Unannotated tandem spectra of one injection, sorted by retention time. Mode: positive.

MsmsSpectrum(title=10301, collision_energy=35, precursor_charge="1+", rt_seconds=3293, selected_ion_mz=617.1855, ms2=[(309.074,5),(315.272,13),(366.319,6),(380.208,5),(398.351,5),(452.097,8),(454.331,9),(464.342,5),(469.441,17),(530.726,6),(555.448,18),(571.422,6),(573.341,23),(581.352,10),(589.309,7),(598.314,50),(599.420,100),(607.754,5)])

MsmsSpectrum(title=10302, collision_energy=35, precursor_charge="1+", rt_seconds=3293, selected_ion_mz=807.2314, ms2=[(253.135,9),(271.069,100),(289.194,28),(433.034,8),(501.341,4),(519.119,91),(559.233,15),(789.186,6)])

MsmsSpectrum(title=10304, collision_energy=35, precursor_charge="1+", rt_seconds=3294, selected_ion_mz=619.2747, ms2=[(211.206,8),(228.159,18),(242.218,14),(243.140,8),(255.117,9),(256.233,9),(258.168,23),(273.273,63),(283.249,8),(299.179,24),(303.190,14),(315.185,36),(317.148,41),(471.313,34),(472.320,8),(583.283,30),(600.468,21),(601.336,100)])

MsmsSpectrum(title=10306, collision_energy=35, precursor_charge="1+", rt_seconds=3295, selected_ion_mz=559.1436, ms2=[(216.879,16),(265.054,17),(271.167,16),(293.197,30),(311.103,46),(329.129,37),(347.045,19),(394.789,36),(434.370,71),(471.233,20),(487.131,17),(505.406,37),(515.471,64),(523.295,22),(530.306,23),(531.490,31),(540.521,100),(541.294,85)])

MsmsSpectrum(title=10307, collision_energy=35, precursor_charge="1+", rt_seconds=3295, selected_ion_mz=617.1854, ms2=[(297.084,5),(301.236,5),(315.166,14),(398.275,4),(452.368,4),(454.486,5),(469.361,10),(528.291,4),(545.557,4),(553.591,4),(555.376,12),(572.683,14),(573.467,5),(580.756,8),(581.556,5),(589.513,4),(598.338,28),(599.331,100)])

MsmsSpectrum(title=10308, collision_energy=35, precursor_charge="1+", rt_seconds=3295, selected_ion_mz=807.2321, ms2=[(253.035,9),(271.088,100),(289.193,21),(433.142,7),(475.262,3),(519.224,93),(559.228,19)])

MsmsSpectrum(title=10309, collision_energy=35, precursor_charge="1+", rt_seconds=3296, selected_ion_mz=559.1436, ms2=[(265.832,35),(271.168,70),(312.361,40),(329.114,100),(345.323,43),(373.190,32),(397.160,34),(434.315,74),(504.682,33),(514.392,44),(515.554,85),(523.140,41),(524.062,41),(531.626,59),(532.533,56),(540.940,38),(541.568,98),(542.216,78)])

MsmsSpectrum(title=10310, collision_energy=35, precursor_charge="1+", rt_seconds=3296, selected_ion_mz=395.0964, ms2=[(119.021,4),(127.001,3),(146.951,100),(165.059,5),(231.104,3),(291.183,12),(377.218,12)])

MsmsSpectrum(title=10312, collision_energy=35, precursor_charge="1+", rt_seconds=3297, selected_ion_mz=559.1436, ms2=[(265.143,19),(292.971,18),(311.199,50),(379.144,17),(395.152,17),(434.110,37),(477.527,43),(487.289,19),(497.439,13),(513.626,13),(514.289,25),(515.254,13),(523.381,16),(530.094,13),(540.393,47),(541.410,100),(542.678,14),(549.517,12)])

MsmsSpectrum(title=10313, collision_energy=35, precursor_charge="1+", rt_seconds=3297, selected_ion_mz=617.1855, ms2=[(303.202,8),(315.306,24),(395.178,5),(448.387,5),(452.216,10),(454.308,7),(469.347,20),(555.374,14),(571.334,9),(572.672,13),(573.466,16),(581.481,9),(583.562,5),(585.244,8),(588.281,5),(589.365,7),(598.442,49),(599.408,100)])

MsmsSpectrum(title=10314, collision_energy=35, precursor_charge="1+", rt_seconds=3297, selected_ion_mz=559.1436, ms2=[(271.126,26),(311.145,54),(328.732,22),(394.134,20),(401.037,31),(428.270,26),(434.294,100),(435.272,26),(477.141,27),(488.249,17),(514.379,26),(515.673,51),(516.499,22),(519.314,20),(524.112,41),(541.182,49),(542.357,79),(551.860,21)])

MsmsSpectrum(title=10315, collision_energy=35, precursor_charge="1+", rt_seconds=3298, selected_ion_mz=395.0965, ms2=[(119.033,5),(127.004,3),(146.977,100),(165.014,6),(291.102,14),(377.141,14)])

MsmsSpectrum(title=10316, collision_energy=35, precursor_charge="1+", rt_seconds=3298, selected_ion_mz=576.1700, ms2=[(339.043,3),(394.424,10),(395.219,100),(422.255,4),(443.864,4),(488.947,4),(509.095,4),(531.300,6),(539.353,3),(540.514,3),(543.910,5),(545.364,3),(549.403,4),(557.395,23),(558.060,9),(558.666,52)])

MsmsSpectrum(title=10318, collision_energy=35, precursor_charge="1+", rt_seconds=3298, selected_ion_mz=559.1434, ms2=[(217.839,22),(297.087,20),(310.989,61),(329.053,49),(395.228,31),(424.053,22),(434.147,48),(475.386,15),(483.251,16),(486.339,20),(498.516,24),(512.299,20),(515.435,59),(530.399,34),(540.254,100),(541.320,84),(542.198,28),(549.277,16)])

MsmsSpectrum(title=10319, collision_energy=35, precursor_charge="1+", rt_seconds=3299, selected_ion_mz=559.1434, ms2=[(207.082,19),(249.169,20),(271.155,22),(293.094,21),(311.181,66),(312.153,25),(395.166,25),(406.162,19),(427.376,23),(434.268,36),(515.456,40),(523.285,46),(531.450,19),(541.417,100),(542.417,47),(543.288,30),(544.286,34),(550.357,19)])

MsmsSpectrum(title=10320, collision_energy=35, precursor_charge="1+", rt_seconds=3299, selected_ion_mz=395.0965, ms2=[(119.043,4),(126.964,3),(146.964,100),(165.029,5),(291.080,13),(377.211,14)])

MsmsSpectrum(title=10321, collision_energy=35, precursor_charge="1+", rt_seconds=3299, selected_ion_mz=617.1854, ms2=[(271.238,7),(297.280,8),(303.132,11),(315.234,31),(349.165,8),(435.001,8),(451.754,9),(452.938,14),(454.361,16),(469.491,15),(555.445,13),(571.471,8),(572.364,12),(573.286,8),(581.115,13),(589.383,13),(598.311,52),(599.475,100)])

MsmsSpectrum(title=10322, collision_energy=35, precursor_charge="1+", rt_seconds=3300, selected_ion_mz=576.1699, ms2=[(330.946,3),(377.374,4),(395.059,100),(517.503,3),(531.281,9),(532.281,5),(539.498,11),(541.564,3),(543.656,4),(544.280,5),(557.427,26),(558.522,56),(559.596,7)])

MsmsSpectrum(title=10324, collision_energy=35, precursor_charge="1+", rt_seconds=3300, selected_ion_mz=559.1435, ms2=[(222.169,12),(311.009,14),(327.063,12),(347.321,17),(387.215,14),(412.342,11),(413.204,27),(419.387,18),(434.378,42),(435.240,11),(443.349,21),(459.345,11),(500.281,18),(514.745,19),(515.533,33),(540.350,22),(541.099,100),(542.756,14)])

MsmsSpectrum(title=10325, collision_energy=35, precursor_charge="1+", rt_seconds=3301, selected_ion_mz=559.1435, ms2=[(265.850,12),(293.180,15),(311.203,58),(312.275,14),(395.243,50),(434.282,60),(437.878,24),(455.238,21),(473.470,12),(493.132,13),(497.593,11),(500.466,17),(513.355,14),(516.253,15),(523.230,12),(524.395,30),(541.102,100),(542.403,29)])

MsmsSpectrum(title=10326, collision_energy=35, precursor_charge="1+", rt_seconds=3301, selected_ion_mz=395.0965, ms2=[(118.938,5),(126.995,4),(146.955,100),(165.029,5),(291.171,15),(377.120,13)])

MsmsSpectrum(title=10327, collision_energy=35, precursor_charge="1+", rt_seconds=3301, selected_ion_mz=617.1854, ms2=[(271.139,18),(303.362,17),(315.280,56),(348.997,10),(395.146,11),(435.060,11),(451.987,15),(452.973,33),(454.438,15),(460.542,12),(469.014,15),(534.166,11),(569.327,12),(571.506,14),(573.406,18),(581.196,22),(598.318,57),(599.342,100)])

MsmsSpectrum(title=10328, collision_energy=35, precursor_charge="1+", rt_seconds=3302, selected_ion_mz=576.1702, ms2=[(281.189,11),(395.098,100),(397.250,14),(429.235,7),(447.185,10),(485.664,17),(493.166,11),(511.858,13),(544.395,23),(545.416,12),(547.506,9),(556.105,8),(557.375,48),(558.341,45),(558.991,41),(559.698,11),(560.508,10),(567.886,18)])

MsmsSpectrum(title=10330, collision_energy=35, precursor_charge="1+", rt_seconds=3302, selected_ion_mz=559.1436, ms2=[(218.960,8),(229.091,8),(271.240,39),(292.266,7),(395.444,8),(413.309,29),(414.496,9),(434.213,55),(439.444,8),(477.252,12),(503.475,10),(512.824,7),(514.813,10),(515.909,13),(531.574,13),(540.640,9),(541.320,100),(542.773,9)])

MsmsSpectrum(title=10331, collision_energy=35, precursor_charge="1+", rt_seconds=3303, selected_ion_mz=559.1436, ms2=[(271.053,15),(271.991,13),(293.153,16),(311.047,43),(341.260,18),(385.260,22),(395.267,100),(434.261,51),(437.128,18),(455.298,18),(513.324,17),(515.074,17),(518.134,14),(523.447,22),(540.717,20),(541.363,54),(542.408,52),(543.857,17)])

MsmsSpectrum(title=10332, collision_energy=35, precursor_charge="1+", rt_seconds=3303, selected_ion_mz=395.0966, ms2=[(118.944,4),(146.920,100),(165.044,6),(291.108,13),(377.188,13)])

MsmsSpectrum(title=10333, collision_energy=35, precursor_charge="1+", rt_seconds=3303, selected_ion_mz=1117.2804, ms2=[(419.453,11),(449.205,8),(588.479,23),(598.980,32),(617.446,100),(658.548,7),(850.920,32),(933.072,8),(984.945,15),(990.011,23),(1045.527,13),(1081.142,9),(1098.876,32)])

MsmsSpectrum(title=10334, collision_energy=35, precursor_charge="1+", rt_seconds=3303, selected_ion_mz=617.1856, ms2=[(271.190,17),(303.124,13),(315.153,75),(350.273,9),(395.160,17),(434.982,13),(452.092,13),(453.018,27),(454.397,18),(469.111,14),(569.346,11),(572.504,14),(573.377,24),(581.417,11),(585.297,9),(588.920,11),(598.335,86),(599.385,100)])

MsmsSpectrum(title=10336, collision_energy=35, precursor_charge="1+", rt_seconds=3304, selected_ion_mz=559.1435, ms2=[(156.980,14),(271.084,29),(288.044,16),(311.058,25),(379.041,10),(413.382,23),(414.774,19),(434.297,28),(435.679,26),(462.306,10),(486.292,18),(487.015,45),(499.597,42),(514.579,15),(527.552,16),(531.135,12),(541.235,100),(542.467,19)])

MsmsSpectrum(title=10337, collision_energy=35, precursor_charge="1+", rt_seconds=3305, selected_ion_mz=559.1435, ms2=[(293.365,13),(311.200,19),(311.985,8),(395.266,10),(396.415,16),(397.325,7),(434.385,36),(455.207,11),(471.757,17),(499.444,14),(516.480,16),(528.217,12),(532.274,18),(537.981,7),(541.192,100),(542.300,49),(544.384,8),(550.490,7)])

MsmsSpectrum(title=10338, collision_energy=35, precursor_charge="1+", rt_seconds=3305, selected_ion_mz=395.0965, ms2=[(119.020,4),(146.937,100),(164.986,6),(231.083,3),(291.074,13),(377.200,12)])

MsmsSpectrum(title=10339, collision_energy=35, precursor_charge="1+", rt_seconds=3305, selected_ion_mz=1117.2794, ms2=[(466.374,9),(555.355,20),(599.093,19),(617.211,100),(761.699,35),(792.478,17),(982.341,37),(990.875,9),(1099.307,30)])

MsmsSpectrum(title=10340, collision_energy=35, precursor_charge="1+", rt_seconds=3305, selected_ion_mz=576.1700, ms2=[(339.041,8),(370.200,11),(379.077,7),(395.228,100),(413.370,11),(421.492,9),(483.449,11),(490.157,6),(499.471,8),(501.446,8),(539.224,9),(540.382,7),(547.698,17),(548.555,9),(555.614,7),(556.304,9),(557.346,51),(558.562,94)])

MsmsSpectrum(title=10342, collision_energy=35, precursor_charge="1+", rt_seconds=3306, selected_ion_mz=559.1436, ms2=[(237.173,17),(257.126,11),(285.238,12),(301.109,17),(313.035,13),(331.252,16),(348.148,13),(403.180,19),(409.761,18),(412.712,12),(434.240,64),(483.227,29),(485.225,21),(487.281,12),(523.258,12),(540.855,100),(541.577,61),(543.794,27)])

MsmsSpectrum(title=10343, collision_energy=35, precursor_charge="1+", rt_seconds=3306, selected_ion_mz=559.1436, ms2=[(255.171,16),(271.279,33),(311.213,35),(346.922,19),(395.279,52),(434.354,50),(435.208,22),(455.022,64),(469.197,17),(475.344,14),(509.101,13),(514.937,17),(531.435,13),(532.368,19),(537.798,15),(541.149,100),(542.393,43),(549.553,15)])

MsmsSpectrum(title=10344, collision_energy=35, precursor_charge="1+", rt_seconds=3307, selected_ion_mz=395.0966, ms2=[(119.017,5),(146.997,100),(165.017,5),(291.168,11),(377.126,12)])

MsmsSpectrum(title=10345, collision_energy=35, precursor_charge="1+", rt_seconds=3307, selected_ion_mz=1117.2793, ms2=[(375.364,6),(519.374,8),(526.081,11),(541.156,7),(566.336,16),(585.364,27),(599.574,6),(617.415,100),(787.053,14),(807.704,8),(822.006,5),(954.394,18),(998.614,11),(1098.780,37)])

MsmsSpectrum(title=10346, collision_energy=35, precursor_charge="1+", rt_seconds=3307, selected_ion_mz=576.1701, ms2=[(213.197,11),(254.952,9),(355.185,18),(359.418,11),(394.460,9),(395.146,100),(406.113,10),(418.244,10),(445.379,9),(449.053,9),(453.123,10),(473.068,12),(519.327,15),(530.389,9),(548.446,7),(549.463,8),(556.706,9),(558.394,77)])

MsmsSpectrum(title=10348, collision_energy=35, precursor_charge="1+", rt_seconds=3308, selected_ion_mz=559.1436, ms2=[(225.097,16),(271.199,49),(287.283,11),(314.237,9),(373.249,10),(385.354,12),(413.457,17),(417.471,17),(433.395,15),(434.388,15),(477.388,38),(485.523,28),(514.358,14),(515.593,48),(529.627,11),(531.199,30),(541.177,100),(541.856,39)])

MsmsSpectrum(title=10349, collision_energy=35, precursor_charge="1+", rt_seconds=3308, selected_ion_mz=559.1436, ms2=[(211.021,12),(271.296,20),(311.225,51),(328.945,11),(346.995,12),(378.244,19),(395.070,95),(431.102,18),(434.248,78),(512.936,11),(513.548,11),(523.388,33),(524.258,12),(536.451,10),(541.197,100),(542.324,64),(543.764,22),(550.378,24)])

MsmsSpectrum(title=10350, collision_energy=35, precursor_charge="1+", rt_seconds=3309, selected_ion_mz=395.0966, ms2=[(119.007,4),(146.946,100),(165.046,5),(291.060,13),(377.115,11)])

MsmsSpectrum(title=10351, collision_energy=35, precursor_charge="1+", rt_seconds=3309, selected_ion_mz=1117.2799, ms2=[(341.305,10),(487.146,8),(501.037,10),(555.166,7),(585.368,17),(599.309,8),(617.287,100),(659.275,5),(757.465,6),(794.431,15),(909.265,23),(985.986,12),(1019.306,12),(1070.725,37),(1098.398,7),(1100.034,15)])

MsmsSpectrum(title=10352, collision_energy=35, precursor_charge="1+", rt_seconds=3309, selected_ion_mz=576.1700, ms2=[(258.307,7),(299.303,12),(365.385,8),(377.163,14),(395.208,100),(399.473,12),(411.227,14),(415.399,9),(434.495,10),(439.392,6),(440.445,8),(463.435,10),(476.779,5),(483.160,5),(548.500,18),(558.374,87),(559.193,18),(566.581,6)])

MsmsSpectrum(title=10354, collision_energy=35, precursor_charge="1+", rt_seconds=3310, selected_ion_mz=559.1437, ms2=[(191.022,29),(252.183,82),(271.081,42),(363.055,25),(414.277,66),(468.294,49),(478.016,23),(499.421,48),(511.196,29),(515.342,80),(520.830,51),(523.271,50),(527.426,32),(528.277,31),(536.852,24),(540.604,40),(541.330,77),(543.296,100)])

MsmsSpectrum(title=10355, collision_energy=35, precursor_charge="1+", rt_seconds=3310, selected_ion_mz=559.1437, ms2=[(271.057,15),(311.115,32),(377.292,24),(395.263,62),(397.361,10),(406.776,11),(419.135,10),(434.190,21),(455.075,10),(456.249,11),(498.231,13),(513.307,14),(522.867,16),(523.499,11),(528.305,13),(536.816,10),(541.183,100),(542.380,31)])

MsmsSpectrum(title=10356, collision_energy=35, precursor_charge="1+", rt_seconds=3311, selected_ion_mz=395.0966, ms2=[(118.986,5),(146.966,100),(165.029,5),(231.120,3),(291.167,12),(377.143,12)])

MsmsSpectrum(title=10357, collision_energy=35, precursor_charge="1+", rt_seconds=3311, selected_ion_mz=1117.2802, ms2=[(323.872,4),(405.107,13),(431.529,8),(519.782,21),(551.771,6),(586.909,4),(599.327,19),(617.296,100),(627.182,4),(659.184,6),(699.492,6),(881.234,6),(1066.492,12),(1072.767,10),(1098.402,17),(1099.231,8)])

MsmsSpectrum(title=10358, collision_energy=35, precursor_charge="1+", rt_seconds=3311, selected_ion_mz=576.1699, ms2=[(395.086,100),(557.428,12),(558.511,49)])

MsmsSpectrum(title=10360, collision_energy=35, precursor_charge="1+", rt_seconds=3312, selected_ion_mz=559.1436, ms2=[(293.218,25),(337.091,20),(373.456,23),(374.330,19),(395.130,34),(405.186,38),(429.025,34),(444.203,17),(473.483,14),(483.294,28),(499.233,36),(511.448,29),(514.415,18),(515.303,37),(523.397,28),(525.738,21),(541.030,100),(542.238,18)])

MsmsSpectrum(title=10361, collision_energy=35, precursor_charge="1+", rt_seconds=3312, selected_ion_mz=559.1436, ms2=[(265.251,8),(271.019,8),(312.342,9),(359.106,7),(395.100,38),(418.295,8),(430.332,11),(434.316,44),(455.030,16),(504.501,14),(513.165,18),(514.507,11),(515.329,23),(516.315,7),(523.153,13),(528.643,9),(541.172,100),(542.370,33)])

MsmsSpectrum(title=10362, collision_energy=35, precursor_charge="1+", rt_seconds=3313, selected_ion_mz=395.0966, ms2=[(119.075,5),(146.935,100),(164.997,5),(291.092,13),(377.124,13)])

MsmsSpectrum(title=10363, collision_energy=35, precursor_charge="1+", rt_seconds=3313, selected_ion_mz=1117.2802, ms2=[(365.090,15),(449.122,11),(555.364,5),(569.329,5),(581.085,9),(585.236,35),(599.272,9),(617.325,100),(721.462,6),(779.365,3),(799.522,4),(807.461,7),(880.902,10),(954.121,9),(1066.080,22),(1072.504,12),(1098.822,14)])

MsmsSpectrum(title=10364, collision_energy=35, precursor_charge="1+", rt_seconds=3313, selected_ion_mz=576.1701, ms2=[(291.273,13),(312.742,15),(327.163,18),(348.694,11),(365.216,10),(375.327,14),(395.083,70),(410.264,13),(417.254,13),(452.468,12),(484.590,21),(494.139,9),(529.333,13),(532.443,20),(540.029,30),(557.360,49),(558.460,100),(559.380,12)])

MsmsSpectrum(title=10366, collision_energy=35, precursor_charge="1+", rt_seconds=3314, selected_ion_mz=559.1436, ms2=[(161.140,19),(258.105,17),(293.151,35),(310.232,18),(355.221,14),(379.366,14),(395.235,35),(412.104,18),(469.329,19),(499.712,14),(514.538,14),(523.347,34),(524.354,17),(529.305,24),(540.460,32),(541.364,100),(542.541,28),(545.508,18)])

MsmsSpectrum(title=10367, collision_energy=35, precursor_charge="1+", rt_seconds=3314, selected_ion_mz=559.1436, ms2=[(165.098,10),(271.086,25),(311.131,10),(311.952,11),(395.194,49),(396.131,16),(413.362,13),(434.361,11),(435.274,14),(455.267,14),(456.478,14),(515.067,20),(516.224,17),(523.083,17),(528.010,12),(541.248,100),(542.371,25),(543.471,9)])

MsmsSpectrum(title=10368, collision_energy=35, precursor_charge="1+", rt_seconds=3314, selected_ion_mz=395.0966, ms2=[(119.063,4),(146.958,100),(165.080,6),(231.167,3),(291.170,13),(377.226,14)])

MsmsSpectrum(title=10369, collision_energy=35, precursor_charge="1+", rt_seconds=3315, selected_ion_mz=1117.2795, ms2=[(341.053,5),(433.332,9),(447.083,12),(449.256,8),(513.668,9),(538.082,7),(553.289,7),(585.305,14),(587.234,6),(599.051,24),(617.252,100),(631.290,3),(820.994,8),(1044.415,4),(1051.434,6),(1099.343,9)])

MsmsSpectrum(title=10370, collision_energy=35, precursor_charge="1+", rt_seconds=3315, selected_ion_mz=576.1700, ms2=[(358.850,5),(395.214,100),(413.883,4),(433.129,4),(492.279,3),(515.331,3),(529.771,4),(531.823,5),(539.382,4),(548.249,3),(557.378,19),(558.380,43),(559.046,25),(567.227,5)])

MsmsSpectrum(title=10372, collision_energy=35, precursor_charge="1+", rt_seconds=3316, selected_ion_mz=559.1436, ms2=[(276.809,18),(286.916,20),(293.230,39),(295.231,21),(311.275,34),(408.199,22),(426.266,18),(433.501,19),(499.720,17),(509.273,31),(513.502,30),(514.580,46),(515.298,43),(516.565,26),(523.370,29),(531.276,53),(541.366,100),(542.735,17)])

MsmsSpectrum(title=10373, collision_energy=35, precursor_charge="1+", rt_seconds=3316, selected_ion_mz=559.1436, ms2=[(310.883,20),(379.203,10),(395.229,44),(430.091,12),(432.668,10),(434.387,12),(455.250,15),(456.273,9),(460.899,13),(468.934,15),(477.561,22),(514.704,13),(515.511,15),(522.792,13),(524.380,12),(532.437,12),(541.347,100),(542.328,34)])

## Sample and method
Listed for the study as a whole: Petroselinum crispum, blank sample
Mass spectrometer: LTQ-FT (Thermo Fisher Scientific)
Run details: treatment: cultivation shelf grown, 34S labeled; tissue: shoot; cultivar: Paramount
Title: LC-MS analysis of parsley
